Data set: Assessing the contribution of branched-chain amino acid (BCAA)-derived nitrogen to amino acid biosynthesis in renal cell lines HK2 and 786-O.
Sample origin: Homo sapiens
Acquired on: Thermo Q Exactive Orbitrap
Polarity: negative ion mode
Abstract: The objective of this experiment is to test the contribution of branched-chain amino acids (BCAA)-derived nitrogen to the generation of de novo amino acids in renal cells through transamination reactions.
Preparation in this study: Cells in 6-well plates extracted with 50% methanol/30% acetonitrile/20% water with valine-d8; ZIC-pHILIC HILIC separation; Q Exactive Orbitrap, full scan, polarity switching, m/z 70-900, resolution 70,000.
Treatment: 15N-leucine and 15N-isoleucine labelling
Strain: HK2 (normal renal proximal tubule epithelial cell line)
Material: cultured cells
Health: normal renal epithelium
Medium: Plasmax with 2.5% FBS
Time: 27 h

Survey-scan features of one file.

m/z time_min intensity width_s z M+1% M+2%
165.894 5.72 3.5e5 24 - - -
123.115 5.72 1.6e5 10 - - -
298.086 5.72 1.4e5 15 - - -
208.104 5.72 7.2e4 15 - - -
226.029 5.72 5.7e4 13 - - -
138.019 5.74 6.5e5 15 - - -
125.900 5.74 5.4e5 17 - - -
163.896 5.74 3.5e5 24 - - -
125.125 5.74 3.3e5 9 - - -
223.797 5.74 2.1e5 14 - - -
263.182 5.74 1.1e5 15 - - -
184.822 5.74 8.4e4 22 - - -
164.114 5.74 7.9e4 17 - - -
117.068 5.76 3.5e5 12 - - -
271.232 5.76 9.0e4 14 - - -
121.029 5.78 6.9e5 24 - - -
127.897 5.78 2.4e5 15 - - -
221.800 5.78 1.9e5 13 - - -
225.795 5.78 1.5e5 12 - - -
117.068 5.83 3.6e5 10 1 5 -
174.030 5.83 1.0e5 11 - - -
140.872 5.83 8.1e4 13 - - -
286.890 5.83 5.7e4 13 - - -
178.815 5.85 6.1e5 18 - - -
176.817 5.85 4.0e5 18 - - -
180.812 5.85 2.9e5 18 - - -
138.875 5.85 1.9e5 14 - - -
184.077 5.85 7.4e4 11 - - -
182.810 5.85 6.2e4 16 - - -
98.967 5.87 7.9e5 6 - - -
94.925 5.87 2.3e5 6 - - -
182.080 5.87 2.3e5 10 - - -
123.115 5.87 2.1e5 18 - - -
215.781 5.87 1.4e5 14 - - -
211.785 5.87 1.3e5 13 - - -
180.925 5.87 1.2e5 10 - - -
246.897 5.87 1.0e5 9 - - -
214.782 5.87 8.0e4 11 - - -
94.993 5.87 6.7e4 19 - - -
212.785 5.87 5.4e4 13 - - -
213.783 5.89 2.1e5 11 - - -
119.947 5.89 1.9e5 18 - - -
121.944 5.89 6.8e4 24 - - -
269.054 5.89 5.7e4 24 - - -
238.884 5.89 5.3e4 10 - - -
138.019 5.91 5.9e5 56 - - -
78.919 5.91 4.6e5 8 - - -
136.877 5.91 1.9e5 15 - - -
216.780 5.91 6.3e4 13 - - -
158.944 5.91 5.6e4 11 - - -
197.807 5.93 1.1e5 28 - - -
198.892 5.93 6.4e4 11 - - -
92.928 5.95 6.3e5 8 - - -
135.894 5.95 3.3e5 9 - - -
116.928 5.95 2.2e5 14 - - -
195.810 5.95 8.8e4 28 - - -
200.889 5.95 6.3e4 10 - - -
230.986 5.97 1.5e5 16 - - -
174.828 5.97 8.4e4 40 - - -
166.050 5.97 6.9e4 44 - - -
199.804 5.97 5.3e4 24 - - -
346.878 5.99 1.9e5 24 - - -
348.875 5.99 9.3e4 20 - - -
365.888 5.99 7.5e4 25 - - -
94.925 6.02 6.3e5 9 - - -
173.828 6.02 4.6e5 35 - - -
170.833 6.02 4.0e5 44 - - -
168.836 6.02 2.6e5 44 - - -
232.984 6.02 1.5e5 14 - - -
103.999 6.04 5.0e5 55 - - -
126.905 6.04 6.6e4 40 - - -
175.825 6.04 5.4e4 15 - - -
151.061 6.06 2.4e5 24 - - -
172.842 6.06 1.0e5 28 - - -
153.868 6.08 8.0e4 36 - - -
208.944 6.08 5.6e4 18 - - -
240.064 6.08 5.5e4 36 - - -
132.872 6.08 5.4e4 12 - - -
116.071 6.10 8.4e5 11 - - -
130.957 6.10 5.4e5 10 - - -
255.034 6.10 4.6e5 20 - - -
154.036 6.10 2.0e5 49 - - -
135.970 6.10 1.8e5 154 - - -
417.179 6.10 1.5e5 39 - - -
254.038 6.10 1.3e5 16 - - -
174.839 6.10 9.2e4 24 - - -
147.029 6.10 6.7e4 33 - - -
76.959 6.10 6.5e4 48 - - -
201.076 6.10 6.2e4 16 - - -
132.862 6.10 5.8e4 34 - - -
115.059 6.12 4.1e5 8 - - -
419.176 6.12 5.5e4 17 - - -
333.011 6.14 1.9e5 17 - - -
155.865 6.14 5.8e4 15 - - -
256.059 6.16 5.3e5 36 - - -
411.088 6.16 5.9e4 26 - - -
108.937 6.16 5.8e4 49 - - -
141.923 6.18 2.5e5 74 - - -
125.900 6.18 1.2e5 16 - - -
140.071 6.18 1.0e5 44 - - -
261.054 6.18 6.2e4 30 - - -
138.890 6.18 5.5e4 16 - - -
332.015 6.18 5.4e4 12 - - -
270.898 6.20 2.7e5 45 - - -
258.055 6.20 2.1e5 31 1 18 -
172.829 6.20 2.0e5 40 - - -
208.923 6.20 8.5e4 20 - - -
212.023 6.22 2.3e5 35 - - -
114.059 6.22 7.4e4 19 - - -
114.068 6.22 5.8e4 18 - - -
132.954 6.24 3.1e5 34 - - -
132.900 6.24 2.2e5 48 - - -
330.753 6.24 1.4e5 34 - - -
257.062 6.24 5.4e4 24 - - -
115.053 6.27 8.1e5 23 1 7 -
268.800 6.27 7.6e5 40 - - -
135.894 6.27 4.8e5 41 - - -
138.860 6.27 3.4e5 54 - - -
137.891 6.27 1.7e5 46 - - -
294.178 6.27 1.3e5 40 - - -
118.951 6.27 1.1e5 46 - - -
126.905 6.27 5.5e4 20 - - -
130.957 6.29 7.4e5 18 - - -
244.118 6.29 9.0e4 40 - - -
421.929 6.29 5.9e4 6 - - -
191.019 6.31 8.5e4 25 - - -
397.197 6.31 6.3e4 30 - - -
161.045 6.33 7.8e4 67 - - -
331.983 6.33 7.1e4 15 - - -
330.164 6.33 5.7e4 11 - - -
268.900 6.35 5.3e5 49 - - -
154.868 6.35 2.4e5 34 - - -
96.960 6.35 8.9e4 10 - - -
114.043 6.35 5.8e4 15 - - -
293.175 6.37 6.2e5 43 - - -
275.097 6.37 3.7e5 30 1 15 -
152.871 6.37 3.5e5 34 - - -
111.020 6.37 2.0e5 15 - - -
99.925 6.37 1.9e5 89 - - -
177.033 6.37 1.8e5 33 - - -
242.103 6.37 1.5e5 34 - - -
76.970 6.37 1.5e5 6 - - -
162.838 6.37 9.2e4 9 - - -
176.843 6.37 5.4e4 8 - - -
274.104 6.39 1.5e5 29 - - -
564.583 6.39 8.6e4 29 - - -
316.139 6.39 7.2e4 30 - - -
328.756 6.41 2.7e5 36 - - -
324.761 6.41 1.5e5 38 - - -
156.066 6.41 8.6e4 41 - - -
419.932 6.41 5.5e4 6 - - -
328.168 6.43 1.8e5 34 1 32 -
233.102 6.43 9.8e4 31 - - -
189.076 6.43 9.3e4 40 - - -
448.667 6.43 6.5e4 19 - - -
87.045 6.45 7.8e5 30 - - -
130.957 6.45 5.8e5 9 - - -
329.152 6.45 4.8e5 34 1 22 33
145.028 6.45 5.4e4 29 - - -
208.923 6.47 1.8e5 14 - - -
388.711 6.47 1.2e5 31 - - -
307.165 6.47 7.9e4 24 - - -
189.095 6.47 7.3e4 33 - - -
219.164 6.47 6.1e4 48 - - -
163.024 6.47 5.4e4 23 - - -
76.970 6.49 1.3e5 14 - - -
223.108 6.49 7.2e4 26 - - -
506.625 6.52 7.9e4 24 - - -
347.137 6.52 6.3e4 25 - - -
224.069 6.52 6.0e4 15 - - -
172.014 6.52 5.8e4 10 - - -
539.842 6.52 5.8e4 23 - - -
215.092 6.52 5.7e4 13 - - -
188.092 6.54 8.1e5 30 - - -
266.803 6.54 4.7e5 38 - - -
111.020 6.54 3.6e5 38 - - -
326.759 6.54 3.0e5 35 - - -
386.714 6.54 2.1e5 33 - - -
502.631 6.54 1.9e5 28 - - -
384.717 6.54 1.8e5 33 - - -
444.673 6.54 1.7e5 35 - - -
446.670 6.54 1.5e5 28 - - -
442.676 6.54 1.5e5 31 - - -
562.587 6.54 1.4e5 30 - - -
162.040 6.54 1.4e5 25 - - -
204.087 6.54 7.8e4 26 - - -
620.544 6.54 7.2e4 13 - - -
215.041 6.56 7.8e5 10 1 7 -
183.015 6.56 4.0e5 11 - - -
390.885 6.56 4.0e5 16 1 29 44
251.018 6.56 2.2e5 13 - - -
150.032 6.56 2.0e5 11 - - -
504.628 6.56 1.8e5 11 - - -
560.590 6.56 1.7e5 33 - - -
500.634 6.56 1.6e5 25 - - -
226.108 6.56 1.1e5 36 - - -
212.838 6.56 1.1e5 39 - - -
382.720 6.56 1.1e5 30 - - -
269.900 6.56 1.1e5 44 - - -
136.877 6.56 1.0e5 13 - - -
162.842 6.56 9.9e4 10 - - -
558.593 6.56 9.4e4 26 - - -
316.980 6.56 8.9e4 18 - - -
348.875 6.56 7.6e4 14 - - -
253.015 6.56 7.3e4 10 - - -
152.029 6.56 7.1e4 9 - - -
284.774 6.56 6.8e4 13 - - -
135.945 6.56 6.4e4 9 - - -
440.678 6.56 5.9e4 19 - - -
364.888 6.58 6.4e5 20 1 22 45
169.098 6.58 6.2e5 20 1 11 -
270.797 6.58 5.0e5 40 - - -
140.010 6.58 4.2e5 11 - - -
150.886 6.58 3.5e5 30 - - -
132.946 6.58 3.5e5 21 - - -
335.901 6.58 3.4e5 16 - - -
290.905 6.58 2.4e5 14 - - -
173.957 6.58 2.4e5 23 - - -
207.978 6.58 2.1e5 9 - - -
272.794 6.58 2.0e5 39 - - -
379.908 6.58 1.9e5 16 - - -
174.954 6.58 1.5e5 23 - - -
518.848 6.58 1.1e5 13 - - -
389.888 6.58 7.9e4 21 - - -
357.915 6.58 7.1e4 39 - - -
618.548 6.58 6.1e4 14 - - -
457.885 6.58 5.9e4 5 - - -
395.867 6.58 5.6e4 13 - - -
361.973 6.58 5.3e4 16 - - -
155.946 6.58 5.3e4 21 - - -
234.930 6.60 5.0e5 48 - - -
380.904 6.60 3.8e5 16 1 24 13
440.871 6.60 3.0e5 16 1 38 43
414.875 6.60 2.9e5 15 1 30 17
236.927 6.60 2.5e5 25 - - -
396.864 6.60 2.2e5 18 1 30 -
315.904 6.60 2.0e5 53 - - -
208.845 6.60 1.7e5 34 - - -
154.880 6.60 1.4e5 23 - - -
458.882 6.60 1.1e5 13 1 20 -
474.841 6.60 1.1e5 13 - - -
205.074 6.60 1.1e5 14 - - -
306.076 6.60 1.1e5 19 - - -
484.879 6.60 1.1e5 13 1 37 -
235.930 6.60 9.8e4 23 - - -
138.875 6.60 9.4e4 11 - - -
562.855 6.60 8.9e4 11 - - -
413.878 6.60 8.5e4 10 - - -
262.783 6.60 8.1e4 19 - - -
433.895 6.60 7.9e4 35 - - -
483.881 6.60 7.3e4 13 - - -
134.883 6.60 6.1e4 19 - - -
128.892 6.62 6.9e5 23 1 13 109
154.947 6.62 4.7e5 25 - - -
152.883 6.62 3.9e5 30 - - -
132.886 6.62 3.4e5 6 - - -
174.946 6.62 3.4e5 23 - - -
310.901 6.62 2.3e5 23 - - -
439.875 6.62 1.5e5 19 - - -
233.933 6.62 1.2e5 50 - - -
370.867 6.62 6.8e4 35 - - -
242.960 6.62 6.2e4 19 - - -
424.912 6.62 6.0e4 5 - - -
318.060 6.62 5.8e4 8 - - -
510.874 6.62 5.6e4 16 - - -
622.822 6.62 5.5e4 8 - - -
517.851 6.62 5.5e4 8 - - -
255.937 6.64 8.1e4 20 - - -
311.911 6.66 7.0e5 50 - - -
253.941 6.66 2.3e5 48 - - -
356.914 6.66 1.9e5 33 - - -
358.911 6.66 9.8e4 16 - - -
355.918 6.66 9.5e4 40 - - -
204.825 6.66 7.5e4 16 - - -
278.937 6.66 6.9e4 25 - - -
144.869 6.68 4.1e5 43 - - -
146.866 6.68 3.7e5 44 - - -
248.053 6.68 3.5e5 69 1 10 -
239.003 6.68 1.8e5 38 - - -
148.863 6.68 1.5e5 44 - - -
316.901 6.68 1.1e5 44 - - -
302.927 6.68 9.4e4 48 - - -
202.828 6.68 6.1e4 9 - - -
197.957 6.71 4.2e5 47 - - -
260.917 6.71 1.1e5 40 - - -
216.964 6.71 9.7e4 48 - - -
329.922 6.73 7.4e5 48 - - -
199.953 6.73 1.8e5 47 1 22 -
76.970 6.73 1.3e5 8 - - -
278.928 6.73 9.4e4 40 - - -
247.060 6.73 8.2e4 52 - - -
205.052 6.73 5.9e4 9 - - -
254.938 6.75 4.6e5 48 - - -
251.944 6.75 3.3e5 45 - - -
257.924 6.75 2.6e5 44 - - -
275.934 6.75 1.9e5 48 - - -
434.892 6.75 1.3e5 35 1 46 60
117.019 6.77 1.9e5 19 - - -
301.931 6.77 6.1e4 20 - - -
96.977 6.79 1.4e5 14 - - -
306.012 6.79 5.5e4 38 - - -
245.042 6.81 3.0e5 29 - - -
318.009 6.81 1.5e5 28 - - -
304.015 6.81 7.6e4 20 - - -
361.006 6.83 3.1e5 34 - - -
162.842 6.83 1.5e5 5 - - -
162.838 6.83 1.2e5 6 - - -
164.839 6.83 1.1e5 6 - - -
160.841 6.83 9.2e4 11 - - -
126.903 6.83 8.7e4 52 - - -
438.983 6.83 6.4e4 25 - - -
179.055 6.85 2.5e5 29 - - -
406.901 6.85 1.6e5 45 - - -
247.040 6.85 1.0e5 26 - - -
215.021 6.85 6.3e4 23 - - -
360.010 6.87 9.8e4 29 - - -
128.900 6.87 8.2e4 54 - - -
464.980 6.87 5.3e4 19 - - -
319.005 6.89 5.2e5 30 1 22 40
259.920 6.89 1.8e5 44 - - -
276.931 6.91 7.1e5 48 - - -
282.033 6.91 2.6e5 29 - - -
277.930 6.91 1.3e5 45 - - -
108.902 6.96 1.2e5 49 - - -
117.019 6.98 5.3e5 13 - - -
112.985 6.98 2.6e5 24 - - -
348.887 6.98 8.5e4 43 - - -
284.031 6.98 7.2e4 23 - - -
132.886 7.00 1.9e5 5 - - -
346.890 7.00 1.8e5 43 - - -
96.960 7.00 1.0e5 14 - - -
110.899 7.00 9.3e4 44 - - -
286.879 7.02 6.5e4 22 - - -
117.019 7.06 6.7e5 5 - - -
178.054 7.06 9.6e4 64 - - -
99.970 7.06 9.4e4 65 - - -
303.979 7.06 8.5e4 13 - - -
288.876 7.06 6.0e4 10 - - -
100.971 7.08 6.7e4 65 - - -
111.020 7.10 2.6e5 5 - - -
89.969 7.10 8.2e4 20 - - -
87.008 7.13 2.6e5 40 - - -
195.975 7.13 2.1e5 19 - - -
144.969 7.13 7.6e4 19 - - -
248.979 7.13 5.4e4 20 - - -
112.985 7.15 3.9e5 19 - - -
183.082 7.15 3.4e5 29 - - -
142.972 7.15 2.2e5 19 - - -
97.973 7.15 2.1e5 72 - - -
140.975 7.15 2.0e5 24 - - -
193.978 7.15 1.6e5 18 - - -
197.972 7.15 1.1e5 17 - - -
87.972 7.15 9.7e4 22 - - -
301.982 7.15 7.0e4 15 - - -
152.886 7.15 6.5e4 23 - - -
250.975 7.15 6.2e4 9 - - -
125.946 7.15 5.6e4 17 - - -
116.035 7.17 2.4e5 14 - - -
142.050 7.17 1.9e5 32 - - -
150.889 7.17 1.9e5 60 - - -
118.899 7.17 9.0e4 63 - - -
144.991 7.17 6.4e4 24 - - -
173.081 7.17 5.8e4 21 - - -
105.019 7.17 5.8e4 23 - - -
215.009 7.17 5.3e4 18 - - -
131.034 7.19 2.5e5 24 - - -
145.050 7.19 1.4e5 34 - - -
98.974 7.19 1.4e5 6 - - -
158.082 7.19 6.1e4 16 - - -
96.974 7.19 5.7e4 13 - - -
88.004 7.21 3.9e5 21 - - -
128.035 7.21 2.4e5 39 - - -
96.973 7.21 1.5e5 15 - - -
102.019 7.21 1.4e5 23 - - -
96.960 7.21 1.4e5 16 - - -
200.950 7.21 1.3e5 44 - - -
76.970 7.21 9.6e4 10 - - -
99.008 7.21 8.2e4 19 - - -
98.970 7.21 5.3e4 38 - - -
112.017 7.23 3.7e5 5 - - -
132.886 7.23 2.1e5 15 - - -
98.974 7.23 1.7e5 16 - - -
112.999 7.23 1.0e5 21 - - -
96.979 7.23 9.0e4 11 - - -
395.152 7.23 5.5e4 7 - - -
216.042 7.25 3.7e5 10 - - -
232.050 7.25 3.2e5 15 - - -
254.032 7.25 2.8e5 14 - - -
116.035 7.25 2.3e5 14 - - -
256.029 7.25 2.2e5 11 - - -
234.047 7.25 2.1e5 16 - - -
218.039 7.25 1.6e5 9 - - -
334.911 7.25 1.2e5 49 - - -
96.979 7.25 9.9e4 29 - - -
376.117 7.25 8.6e4 7 - - -
204.040 7.25 8.4e4 20 - - -
168.077 7.25 8.2e4 7 - - -
373.943 7.25 7.8e4 13 - - -
272.794 7.25 7.7e4 13 - - -
304.015 7.25 6.8e4 5 - - -
